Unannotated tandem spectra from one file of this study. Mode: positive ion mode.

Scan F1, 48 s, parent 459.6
322.1 999
189.1 646
201.4 463
304.0 162
201.3 145
337.7 129
316.9 127
169.9 127
204.3 117
316.8 115
165.5 112
201.4 111
189.2 108
193.7 107
322.1 93
241.5 85
345.9 81
135.1 74
259.7 74
210.4 72
225.1 67
176.5 65
397.1 65
459.7 63
215.6 62
303.0 61
429.4 58
138.3 58

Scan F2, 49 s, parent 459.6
322.1 999
189.1 972
459.6 713
201.4 698
169.9 482
316.8 406
397.1 351
397.1 292
201.4 277
215.6 255
176.5 209
189.2 187
259.7 184
337.7 184
304.0 181
304.0 169
201.3 162
189.1 157
201.3 136
202.4 136
115.1 134
165.5 130
189.0 130
193.7 128
240.2 123
269.3 115
335.9 113
303.0 112

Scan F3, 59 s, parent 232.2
173.1 999
85.0 793
232.2 297
80.5 294
189.1 290
201.4 91
165.5 90
136.8 62
204.3 62
189.2 56
189.1 47
86.1 45

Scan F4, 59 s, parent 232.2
173.1 999
85.0 803
189.1 242
189.1 220
201.4 184
80.5 118
86.1 87
86.1 81
193.7 76
169.9 68
86.1 67
165.5 60
189.2 54
193.8 51
201.3 51
201.5 45
173.9 45
184.9 44
136.8 42

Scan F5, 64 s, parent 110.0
89.5 999
83.0 383
69.0 146
98.5 139
78.0 88
86.1 40

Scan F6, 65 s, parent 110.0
89.5 999
83.0 377
69.0 135
98.5 132
80.5 109
78.0 82
86.1 42

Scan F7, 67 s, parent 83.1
80.5 999
80.5 175
58.6 150
67.3 84
78.9 84
72.6 74
58.3 72
58.3 70
55.3 68
73.5 67
62.0 67
67.3 66
63.5 65
52.6 65
55.1 64
57.7 63
52.3 59
51.1 55

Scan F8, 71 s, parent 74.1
53.8 999
53.3 774
66.6 769
63.6 714
54.1 597
52.7 577
50.6 524
58.3 521
61.3 486
71.5 482
54.4 472

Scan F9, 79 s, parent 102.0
61.0 999
80.5 378
81.5 342
70.0 159
86.1 94
90.5 58
81.0 57
86.1 51
86.1 42

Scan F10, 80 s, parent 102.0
61.0 999
81.5 432
80.5 326
86.1 162
86.1 157
70.0 113
80.5 101
86.1 93
67.3 80
86.5 78
56.1 63
81.0 58
80.5 55
89.5 50
56.8 48
86.1 44
53.9 44
61.3 43
64.9 43
72.8 42
80.5 41
53.8 41
86.0 40

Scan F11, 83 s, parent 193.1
189.1 999
80.5 628
162.1 594
189.1 583
169.9 442
80.5 203
189.2 174
189.1 143
176.5 140
136.8 135
86.1 124
134.1 122
86.1 121
175.1 104
80.5 98
189.2 91
58.6 87
165.5 83
61.3 81
154.6 79
184.9 73
189.0 72
138.3 71
193.1 70
189.4 65
124.5 62
67.3 61
86.1 59

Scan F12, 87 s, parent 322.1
322.1 999
189.1 975
80.5 355
169.9 290
165.5 286
201.4 253
86.1 227
193.7 226
322.2 219
189.1 200
86.1 197
316.9 192
316.9 175
204.3 174
316.8 171
193.8 163
322.1 158
304.0 153
304.1 153
80.5 134
80.5 131
86.1 120
135.1 120
215.6 119
189.2 119
241.5 106
303.0 105
201.3 105

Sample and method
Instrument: LTQ Orbitrap Discovery (Thermo Scientific)
Preparation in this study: Reference compounds analysed by flow injection or reverse-phase UHPLC (Hypersil GOLD C18 1.9 um, 2.1 x 150 mm, Accela) on an LTQ Orbitrap with ESI, positive mode.
Study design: Reference compound standards were analysed by LC-MS or flow injection in positive ion mode to build a library for annotating the human adult urinary metabolome.
Material: standard: -Butyryl_carnitine
Run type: standard
Study: MetaboLights MTBLS20 - GNPS Annotation of the human adult urinary metabolome and metabolite identification using ultra high performance liquid chromatography coupled to a LTQ-Orbitrap mass spectrometer
MassIVE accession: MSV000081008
